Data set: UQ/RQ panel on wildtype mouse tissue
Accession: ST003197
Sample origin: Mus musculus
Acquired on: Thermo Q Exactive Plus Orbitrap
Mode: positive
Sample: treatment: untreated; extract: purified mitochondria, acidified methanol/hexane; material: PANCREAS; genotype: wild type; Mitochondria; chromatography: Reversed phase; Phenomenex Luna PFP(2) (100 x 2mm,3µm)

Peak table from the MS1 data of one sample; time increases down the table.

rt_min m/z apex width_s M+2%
6.54 665.590 2.8e4 13 -
6.55 842.677 2.7e4 9 -
6.55 897.738 2.4e4 9 -
6.56 841.673 2.9e4 8 -
6.57 687.400 2.4e4 27 -
6.57 786.605 2.3e4 29 -
6.58 832.656 3.6e4 58 -
6.58 863.619 2.3e4 49 -
6.62 950.825 4.3e4 9 -
6.62 790.615 3.2e4 51 -
6.62 613.554 2.5e4 4 -
6.63 626.575 4.3e4 22 -
6.63 742.624 3.1e4 18 -
6.64 810.695 3.2e4 20 -
6.64 920.698 3.0e4 22 -
6.66 945.728 2.8e4 18 -
6.66 763.602 2.4e4 9 -
6.67 692.616 3.2e4 25 -
6.67 929.756 3.1e4 10 -
6.69 900.788 3.1e4 6 -
6.71 642.604 3.7e4 22 -
6.71 608.603 3.4e4 27 -
6.72 611.578 8.2e4 35 -
6.72 654.607 6.9e4 37 -
6.73 886.799 4.9e4 7 -
6.73 860.780 4.9e4 8 25
6.73 836.581 2.5e4 23 -
6.74 865.738 2.6e4 7 -
6.78 636.589 7.7e4 28 -
6.78 694.633 7.4e4 39 -
6.78 834.762 3.3e4 7 39
6.78 929.728 2.4e4 5 -
6.80 609.608 2.6e4 10 -
6.80 750.516 2.4e4 9 -
6.82 665.629 3.2e4 6 -
6.85 774.447 2.6e4 39 -
6.86 658.505 2.8e4 7 -
6.88 670.626 6.6e4 38 -
6.88 614.482 3.5e4 85 -
6.88 695.637 3.4e4 22 -
6.88 618.632 2.9e4 40 -
6.88 642.496 2.8e4 12 -
6.88 880.616 2.7e4 25 -
6.88 631.623 2.7e4 19 -
6.88 744.572 2.3e4 9 -
6.89 810.554 4.9e4 13 -
6.89 637.602 3.2e4 2 -
6.89 753.513 2.8e4 85 -
6.89 669.419 2.6e4 23 -
6.89 848.784 2.4e4 3 -
6.90 635.464 3.6e4 167 -
6.92 748.549 3.0e4 110 -
6.93 926.821 4.1e4 16 -
6.95 928.844 3.9e4 7 -
6.95 786.602 2.4e4 26 -
6.96 688.523 4.4e4 253 -
6.96 774.587 2.9e4 88 -
6.96 746.565 2.6e4 63 -
6.97 963.718 5.0e4 9 -
6.97 965.714 4.0e4 10 -
6.97 931.764 2.9e4 10 -
6.99 601.519 2.4e4 7 -
7.00 964.715 4.7e4 12 -
7.00 924.759 2.5e4 7 -
7.01 644.496 5.3e4 139 -
7.01 937.700 5.1e4 11 58
7.01 686.395 4.1e4 10 -
7.01 642.512 3.5e4 88 -
7.01 877.813 3.0e4 9 -
7.01 669.418 2.5e4 17 -
7.02 631.639 3.3e4 22 -
7.02 686.543 3.1e4 119 -
7.04 737.552 3.8e4 168 -
7.04 853.171 2.6e4 10 -
7.06 774.576 2.5e4 4 -
7.06 875.257 2.4e4 6 -
7.07 911.682 3.5e4 9 -
7.07 767.531 2.6e4 47 -
7.08 822.757 7.7e4 8 -
7.08 827.712 6.2e4 8 -
7.08 843.688 3.4e4 10 -
7.08 874.266 2.5e4 9 -
7.09 832.653 3.0e4 16 -
7.11 636.588 6.5e4 4 -
7.11 811.572 3.0e4 7 -
7.11 912.687 2.5e4 8 -
7.11 686.530 2.5e4 7 -
7.14 614.491 2.3e4 5 -
7.15 631.622 3.4e4 10 -
7.15 618.628 3.3e4 12 -
7.17 648.632 2.7e4 35 -
7.19 665.627 5.0e4 33 -
7.19 686.541 2.7e4 14 -
7.20 750.523 2.4e4 66 -
7.22 682.634 7.3e4 20 -
7.22 624.597 4.4e4 41 -
7.23 776.785 2.6e4 10 -
7.24 652.629 5.5e4 19 -
7.27 644.497 5.1e4 154 -
7.27 784.582 2.5e4 25 -
7.29 881.641 3.5e4 10 -
7.29 669.427 2.8e4 49 -
7.30 891.653 2.5e4 33 -
7.31 888.806 3.5e4 10 -
7.32 610.613 6.7e4 28 -
7.32 862.790 2.7e4 11 48
7.32 835.576 2.5e4 43 -
7.32 854.583 2.3e4 115 -
7.33 686.407 4.8e4 15 -
7.33 631.641 3.9e4 10 -
7.33 790.623 2.9e4 11 -
7.33 893.719 2.5e4 6 -
7.40 730.551 2.7e4 6 -
7.46 631.625 3.0e4 48 -
7.46 893.698 2.6e4 7 -
7.46 863.618 2.4e4 55 -
7.48 730.564 2.5e4 11 -
7.49 767.534 2.5e4 71 -
7.52 610.627 5.1e4 6 -
7.54 909.807 2.4e4 3 -
7.55 928.845 3.5e4 9 -
7.55 790.614 2.8e4 17 -
7.55 686.542 2.8e4 42 -
7.56 930.857 3.2e4 9 -
7.59 965.727 3.5e4 11 56
7.59 933.794 2.4e4 7 -
7.63 904.834 6.2e4 12 28
7.66 939.707 3.4e4 10 79
7.66 905.848 2.5e4 12 -
7.68 686.399 5.6e4 39 -
7.68 836.577 3.0e4 42 -
7.68 682.486 2.4e4 38 -
7.69 638.616 2.6e4 12 -
7.72 879.824 2.4e4 7 -
7.75 913.704 2.9e4 11 -
7.82 610.614 5.8e4 5 -
7.87 774.576 2.4e4 26 -
7.89 626.667 3.7e4 17 -
7.90 753.515 2.7e4 23 -
7.99 611.633 2.6e4 8 -
8.02 601.468 2.3e4 5 -
8.02 730.425 3.3e4 27 -
8.02 611.618 3.1e4 7 -
8.02 836.577 2.8e4 12 -
8.03 610.629 6.7e4 20 -
8.04 611.631 2.9e4 1 -
8.04 774.584 2.4e4 22 -
8.05 879.606 3.0e4 17 -
8.06 891.652 2.4e4 3 -
8.06 686.397 3.5e4 3 -
8.07 790.620 3.1e4 27 -
8.08 661.505 2.6e4 44 -
8.09 638.647 2.8e4 10 -
8.11 610.616 5.8e4 1 -
8.14 786.606 2.5e4 65 -
8.14 792.556 2.8e4 84 -
8.14 730.563 2.6e4 5 -
8.14 638.619 2.7e4 1 -
8.14 835.579 2.7e4 2 -
8.14 922.731 2.5e4 4 -
8.15 750.522 2.5e4 14 -
8.15 879.609 3.2e4 16 -
8.15 669.427 2.7e4 6 -
8.15 686.542 2.5e4 3 -
8.15 774.446 2.3e4 14 -
8.16 611.618 3.0e4 10 -
8.16 686.399 5.3e4 3 -
8.16 723.514 3.2e4 2 -
8.17 638.645 2.8e4 5 -
8.17 635.460 3.1e4 2 -
8.18 682.486 2.3e4 21 -
8.19 686.530 2.4e4 2 -
8.20 611.634 3.0e4 3 -
8.21 890.643 3.4e4 213 -
8.21 753.509 2.5e4 2 -
8.21 750.523 2.4e4 22 -
8.22 666.634 2.9e4 9 -
8.22 638.642 2.9e4 3 -
8.24 610.630 6.9e4 4 -
8.24 891.658 2.4e4 10 -
8.24 610.615 6.7e4 7 -
8.26 836.580 3.0e4 11 -
8.27 746.566 2.6e4 9 -
8.27 638.620 2.6e4 2 -
8.27 774.586 2.4e4 10 -
8.28 790.616 3.4e4 3 -
8.28 645.500 2.6e4 32 -
8.28 788.891 2.6e4 57 -
8.29 614.483 3.2e4 20 -
8.31 863.620 2.5e4 18 -
8.31 735.576 2.5e4 24 -
8.33 638.618 2.8e4 2 -
8.34 774.449 2.4e4 4 -
8.34 921.727 2.6e4 16 -
8.35 610.629 7.2e4 3 -
8.35 686.406 4.9e4 9 -
8.35 927.187 2.6e4 7 -
8.35 893.699 2.6e4 30 -
8.37 686.543 2.8e4 12 -
8.37 615.573 8.2e4 2 -
